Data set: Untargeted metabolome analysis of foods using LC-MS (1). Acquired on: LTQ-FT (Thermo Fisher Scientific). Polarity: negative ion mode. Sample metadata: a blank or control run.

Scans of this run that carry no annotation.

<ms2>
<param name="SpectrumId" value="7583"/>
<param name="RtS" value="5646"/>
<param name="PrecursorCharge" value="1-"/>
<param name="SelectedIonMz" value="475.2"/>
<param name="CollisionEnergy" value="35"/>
<masses>457.5 430.8 456.6 403.2 459.3 369.4 439.3 390.6 460.1 458.5 381.2 475.5 225.3 152.9 388.7 329.1 146.8 407.7 454.9 404.6 473.3 206.2 437.2 405.4 401.5 143.0 413.5 332.1</masses>
<heights>100.0 39.2 35.9 24.2 17.1 16.2 14.8 11.2 10.2 10.2 10.1 9.1 8.8 8.1 8.0 7.8 7.4 7.4 7.3 7.3 7.2 6.9 6.8 6.7 6.3 6.2 5.9 5.8</heights>
</ms2>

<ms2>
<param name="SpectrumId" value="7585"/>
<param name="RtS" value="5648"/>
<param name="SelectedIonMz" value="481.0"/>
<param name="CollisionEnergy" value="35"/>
<masses>281.1 331.1 462.2 435.0 169.0 463.2 449.5 411.9 219.0 464.4 213.2 401.1 436.0 400.5 438.1 332.7 349.0 477.9 481.4 167.0 229.0 479.2 231.2 320.1 211.1 237.0 437.3 301.2</masses>
<heights>100.0 62.3 32.2 31.8 27.6 20.0 14.2 13.0 11.9 7.7 7.5 7.3 7.0 6.3 6.1 6.0 5.9 5.9 5.8 4.9 4.9 4.8 4.8 4.4 4.4 4.3 3.8 3.7</heights>
</ms2>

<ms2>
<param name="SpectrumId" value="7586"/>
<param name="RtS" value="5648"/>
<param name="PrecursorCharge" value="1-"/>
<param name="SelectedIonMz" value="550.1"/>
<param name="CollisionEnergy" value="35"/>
<masses>454.2 219.8 514.2 504.3 532.6 201.9 531.6 503.3 506.4 535.3 477.3 460.2 505.4 378.8 541.6 476.3</masses>
<heights>100.0 77.9 36.8 13.0 12.7 11.0 9.4 8.5 7.6 6.3 5.1 4.9 4.4 4.3 4.0 3.1</heights>
</ms2>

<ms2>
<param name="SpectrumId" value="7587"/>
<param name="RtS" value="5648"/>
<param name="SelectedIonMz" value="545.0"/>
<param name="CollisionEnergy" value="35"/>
<masses>481.0 500.4 499.4 527.0 448.3 526.2</masses>
<heights>100.0 8.9 8.1 6.0 5.4 4.4</heights>
</ms2>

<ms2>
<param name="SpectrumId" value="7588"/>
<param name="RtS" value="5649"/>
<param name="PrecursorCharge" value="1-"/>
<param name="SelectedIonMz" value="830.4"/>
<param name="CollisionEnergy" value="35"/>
<masses>784.3 794.3 814.4 537.3 530.7 812.8 792.6 562.2 498.1 809.8 793.2 500.1 454.4 497.0 700.3 495.6 816.9 811.6 540.2 269.1 607.4 448.4 592.0 687.3 788.3 582.5 494.2 512.4</masses>
<heights>100.0 81.6 81.5 79.1 69.0 64.4 53.9 50.1 46.3 45.5 45.0 42.6 41.0 38.4 34.8 34.4 29.9 29.3 28.8 27.5 22.8 22.7 22.2 21.5 21.3 20.5 20.1 19.5</heights>
</ms2>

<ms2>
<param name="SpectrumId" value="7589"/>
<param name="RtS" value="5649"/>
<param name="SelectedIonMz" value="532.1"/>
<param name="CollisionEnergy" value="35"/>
<masses>496.2 497.2 495.5 514.3 486.0 242.9 285.0 513.3 494.3 479.5 327.1 515.3 313.0 488.0 243.9 453.3 286.0 436.5 439.8 467.8 501.2 397.2 411.2 434.4 489.2 438.4 504.1 260.9</masses>
<heights>100.0 24.6 23.0 20.8 18.0 17.0 16.9 11.8 9.8 8.0 7.1 6.0 5.7 5.7 5.4 5.3 4.7 4.7 4.5 4.3 4.2 4.0 3.9 3.9 3.9 3.7 3.6 3.6</heights>
</ms2>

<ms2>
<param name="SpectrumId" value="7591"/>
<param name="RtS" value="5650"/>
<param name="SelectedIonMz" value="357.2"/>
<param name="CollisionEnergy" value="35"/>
<masses>339.3 341.3 323.3 257.2 285.4 315.4 215.1 271.3 299.3 171.0 287.3 283.3</masses>
<heights>100.0 18.1 6.9 5.2 4.9 4.9 4.9 4.8 4.4 3.5 3.4 3.1</heights>
</ms2>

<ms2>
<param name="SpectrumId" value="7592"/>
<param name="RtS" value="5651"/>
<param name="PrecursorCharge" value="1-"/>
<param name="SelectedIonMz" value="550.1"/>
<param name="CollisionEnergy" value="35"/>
<masses>454.2 514.3 219.8 504.9 532.3 531.7 503.7 201.9 533.4 506.2 485.3 261.7 262.9 461.7 361.2 283.8 314.6 494.7 522.6 520.3 452.4 406.5</masses>
<heights>100.0 71.2 69.8 31.4 21.8 20.8 13.1 11.9 11.7 10.9 6.8 4.3 4.2 4.1 3.7 3.5 3.2 3.2 3.1 3.0 3.0 3.0</heights>
</ms2>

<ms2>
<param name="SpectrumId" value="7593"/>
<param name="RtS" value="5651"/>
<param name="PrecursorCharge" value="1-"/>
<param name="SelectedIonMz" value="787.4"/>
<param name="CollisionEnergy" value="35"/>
<masses>456.2 457.4 749.0 455.4 750.7 726.4 769.2 751.6 441.3 323.3 749.8 743.4 700.6 740.9 621.3 442.2 519.3 514.5</masses>
<heights>100.0 59.8 15.0 13.8 13.5 12.4 10.6 9.5 9.4 6.8 5.4 5.4 4.9 4.5 4.4 3.7 3.7 3.2</heights>
</ms2>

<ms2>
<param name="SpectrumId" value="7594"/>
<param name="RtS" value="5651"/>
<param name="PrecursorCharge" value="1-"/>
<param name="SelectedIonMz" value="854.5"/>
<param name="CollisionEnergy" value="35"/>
<masses>808.7 809.5 837.1 741.0 819.2 524.0 297.2 478.3 600.5 793.5 525.4 569.1 837.7 725.7 506.4 565.4 758.4 283.8 538.5 555.1 337.0 707.3 773.0 489.4 710.6 717.1 312.0 711.5</masses>
<heights>100.0 63.0 44.7 44.6 40.9 23.2 20.1 18.1 16.6 15.8 15.4 14.2 12.7 12.0 11.8 10.8 10.1 7.6 7.0 5.9 5.4 5.1 4.8 4.7 4.6 4.4 3.6 3.5</heights>
</ms2>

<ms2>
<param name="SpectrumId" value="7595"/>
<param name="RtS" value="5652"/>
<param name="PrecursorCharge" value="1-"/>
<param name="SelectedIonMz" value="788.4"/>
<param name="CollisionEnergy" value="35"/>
<masses>457.3 456.3 458.2 770.3 380.2 724.8 751.4 594.5 741.8 742.6 442.0 432.2 410.1 752.8 701.5 523.7 713.9 762.7 700.4 459.0 503.2 744.1 758.4 750.7 488.2</masses>
<heights>100.0 94.6 63.0 50.2 22.2 19.5 14.2 12.9 12.4 10.1 9.4 9.4 8.9 8.4 7.6 7.1 5.9 5.3 4.9 4.8 4.7 4.5 4.0 3.9 3.0</heights>
</ms2>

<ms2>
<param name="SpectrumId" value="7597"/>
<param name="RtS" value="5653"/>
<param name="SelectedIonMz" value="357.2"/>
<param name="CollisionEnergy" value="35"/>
<masses>339.2 341.3 313.1 285.2 299.1 323.3 257.3 297.2 271.1 243.1 215.0 229.2 269.3</masses>
<heights>100.0 22.7 11.9 9.8 4.7 4.5 4.4 3.7 3.6 3.6 3.4 3.3 3.2</heights>
</ms2>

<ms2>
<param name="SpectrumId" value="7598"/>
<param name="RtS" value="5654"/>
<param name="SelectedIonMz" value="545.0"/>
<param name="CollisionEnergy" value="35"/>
<masses>481.1 499.4 527.2 500.2 501.2 498.4 448.2 526.4 457.1</masses>
<heights>100.0 9.3 9.0 8.2 8.2 7.1 6.4 6.0 3.0</heights>
</ms2>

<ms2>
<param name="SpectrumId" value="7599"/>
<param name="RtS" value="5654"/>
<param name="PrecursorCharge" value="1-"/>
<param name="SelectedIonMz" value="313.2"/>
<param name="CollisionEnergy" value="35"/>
<masses>297.3 253.2 271.1</masses>
<heights>100.0 15.1 9.4</heights>
</ms2>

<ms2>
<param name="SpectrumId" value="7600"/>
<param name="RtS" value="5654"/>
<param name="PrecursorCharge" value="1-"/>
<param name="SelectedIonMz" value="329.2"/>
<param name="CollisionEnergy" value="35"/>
<masses>311.3 285.1 249.2 267.3 313.1 293.3 235.1 312.0</masses>
<heights>100.0 16.3 7.6 6.4 5.8 4.3 4.0 4.0</heights>
</ms2>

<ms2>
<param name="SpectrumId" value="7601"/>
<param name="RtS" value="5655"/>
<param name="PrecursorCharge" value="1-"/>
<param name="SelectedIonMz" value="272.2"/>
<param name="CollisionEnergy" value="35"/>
<masses>213.8 228.0 256.2 254.2 229.2 222.2 243.8 236.2 226.0 230.1 202.1 232.0 210.2 212.5 220.3 197.8 184.0</masses>
<heights>100.0 74.1 50.8 48.2 29.9 27.2 17.8 15.2 15.1 12.8 11.9 11.7 11.1 7.6 5.7 3.5 3.3</heights>
</ms2>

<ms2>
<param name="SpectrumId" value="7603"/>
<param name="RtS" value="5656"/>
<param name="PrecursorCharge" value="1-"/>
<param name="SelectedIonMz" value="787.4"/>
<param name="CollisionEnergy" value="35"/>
<masses>456.2 457.3 455.3 454.4 750.7 751.6 748.7 441.3 740.5</masses>
<heights>100.0 30.9 19.8 9.6 9.2 4.3 3.9 3.5 3.4</heights>
</ms2>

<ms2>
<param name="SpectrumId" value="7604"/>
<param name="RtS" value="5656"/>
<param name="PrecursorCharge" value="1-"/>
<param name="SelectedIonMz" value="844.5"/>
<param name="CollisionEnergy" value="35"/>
<masses>514.3 748.6 826.1 808.4 798.4 799.7 747.0 496.3 837.3 800.7 513.1 821.6</masses>
<heights>100.0 51.5 20.6 20.2 11.7 7.4 6.9 6.4 5.8 5.0 3.8 3.4</heights>
</ms2>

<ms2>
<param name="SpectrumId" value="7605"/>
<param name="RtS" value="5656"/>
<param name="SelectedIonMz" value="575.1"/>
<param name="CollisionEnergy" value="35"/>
<masses>531.2 501.2 556.4 557.3 478.2 530.3 243.9 520.6 519.2 528.2 529.3 521.6 225.8 566.5 479.2 507.3 343.5 474.8 318.0 244.8</masses>
<heights>100.0 33.2 32.3 26.2 24.2 16.4 14.4 9.2 8.6 8.4 7.2 6.7 6.7 5.4 5.4 5.1 3.9 3.6 3.6 3.0</heights>
</ms2>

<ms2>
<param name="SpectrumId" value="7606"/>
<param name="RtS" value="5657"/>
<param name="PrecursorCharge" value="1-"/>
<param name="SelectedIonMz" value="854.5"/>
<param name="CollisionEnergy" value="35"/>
<masses>809.5 808.5 524.2 478.6 811.1 836.6 759.8 555.3 506.2 507.2 783.5 556.3 791.6 480.1 818.8 525.2 583.2 846.3 812.7 581.3 758.2 516.1 479.5 655.4 838.2 554.1 779.5 427.5</masses>
<heights>100.0 50.6 14.4 14.2 13.0 10.9 10.4 9.2 8.3 8.3 8.0 7.9 7.8 7.6 7.2 7.1 5.8 5.7 5.3 5.2 5.1 5.0 4.9 4.3 3.6 3.5 3.3 3.1</heights>
</ms2>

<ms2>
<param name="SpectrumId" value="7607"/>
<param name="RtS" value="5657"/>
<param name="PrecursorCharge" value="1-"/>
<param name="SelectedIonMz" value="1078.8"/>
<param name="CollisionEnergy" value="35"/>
<masses>750.5 749.5 748.1 1062.8 1040.2 1034.3 1015.5 721.8 935.1 929.1 1062.0 1022.6 827.7</masses>
<heights>100.0 77.4 30.6 25.1 13.9 12.2 10.0 7.9 7.0 6.3 5.5 5.0 4.4</heights>
</ms2>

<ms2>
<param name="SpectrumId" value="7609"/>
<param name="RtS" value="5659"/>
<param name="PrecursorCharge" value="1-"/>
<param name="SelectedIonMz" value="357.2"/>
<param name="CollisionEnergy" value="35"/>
<masses>339.3 341.3 323.3 285.3 297.3 271.2 243.2 299.2 187.1 229.2 263.3 173.0</masses>
<heights>100.0 21.7 8.0 7.6 5.9 5.5 5.5 5.3 5.1 5.1 4.2 3.4</heights>
</ms2>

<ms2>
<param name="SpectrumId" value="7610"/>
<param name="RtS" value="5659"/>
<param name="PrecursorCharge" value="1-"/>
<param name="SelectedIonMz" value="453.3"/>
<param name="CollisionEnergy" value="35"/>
<masses>407.4 435.1 409.2 439.7 200.9 436.3</masses>
<heights>100.0 17.1 3.9 3.1 3.1 3.0</heights>
</ms2>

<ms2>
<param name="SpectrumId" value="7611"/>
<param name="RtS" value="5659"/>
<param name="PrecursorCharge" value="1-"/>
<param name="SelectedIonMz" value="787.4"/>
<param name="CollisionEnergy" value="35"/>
<masses>456.2 457.3 749.5 454.1 455.1 767.6 741.3 750.6 525.7 413.3 695.3 744.6 769.2 601.2 661.2</masses>
<heights>100.0 30.5 13.3 12.0 8.2 6.4 6.3 5.2 4.4 4.4 4.3 4.1 3.9 3.3 3.3</heights>
</ms2>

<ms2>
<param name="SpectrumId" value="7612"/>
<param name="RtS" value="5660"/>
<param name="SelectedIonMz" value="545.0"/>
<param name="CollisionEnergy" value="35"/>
<masses>481.1 499.5</masses>
<heights>100.0 4.1</heights>
</ms2>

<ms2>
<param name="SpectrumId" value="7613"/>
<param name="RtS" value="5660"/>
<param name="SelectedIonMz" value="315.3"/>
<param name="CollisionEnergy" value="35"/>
<masses>297.3 253.4 271.2 268.9</masses>
<heights>100.0 21.2 6.0 3.6</heights>
</ms2>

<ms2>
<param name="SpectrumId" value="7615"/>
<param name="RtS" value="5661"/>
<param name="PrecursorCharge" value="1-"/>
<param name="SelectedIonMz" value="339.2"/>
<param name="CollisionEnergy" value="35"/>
<masses>321.2 271.3 183.0 323.3 311.2 322.4 295.1</masses>
<heights>100.0 18.2 17.9 14.3 5.7 5.7 3.9</heights>
</ms2>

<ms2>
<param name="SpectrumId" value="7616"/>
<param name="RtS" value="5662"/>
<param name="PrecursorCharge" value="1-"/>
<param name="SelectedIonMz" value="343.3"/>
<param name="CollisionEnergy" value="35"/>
<masses>325.4 311.3 299.2 327.3 326.1</masses>
<heights>100.0 7.8 4.6 4.4 3.6</heights>
</ms2>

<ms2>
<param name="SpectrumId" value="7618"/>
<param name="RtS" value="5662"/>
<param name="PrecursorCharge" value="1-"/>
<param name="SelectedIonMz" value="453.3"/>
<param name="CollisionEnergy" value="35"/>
<masses>407.4 435.1 436.0 385.1</masses>
<heights>100.0 8.3 4.6 3.4</heights>
</ms2>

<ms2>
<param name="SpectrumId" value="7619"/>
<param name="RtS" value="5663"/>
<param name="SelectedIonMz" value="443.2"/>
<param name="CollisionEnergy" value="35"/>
<masses>387.5 425.3 389.5 353.5 407.3 399.3 424.5 279.4 397.3 383.4 237.3 380.5 277.2 388.4 369.7 339.5 235.9 269.3 343.9 297.2 355.9 381.5 293.1 398.2 405.3 243.1 347.3 179.4</masses>
<heights>100.0 65.1 60.9 46.3 41.5 28.0 23.0 14.3 13.9 13.4 13.2 12.5 12.4 11.7 11.1 10.4 9.4 9.1 8.3 8.2 7.9 7.1 6.9 6.9 6.9 6.1 6.1 5.8</heights>
</ms2>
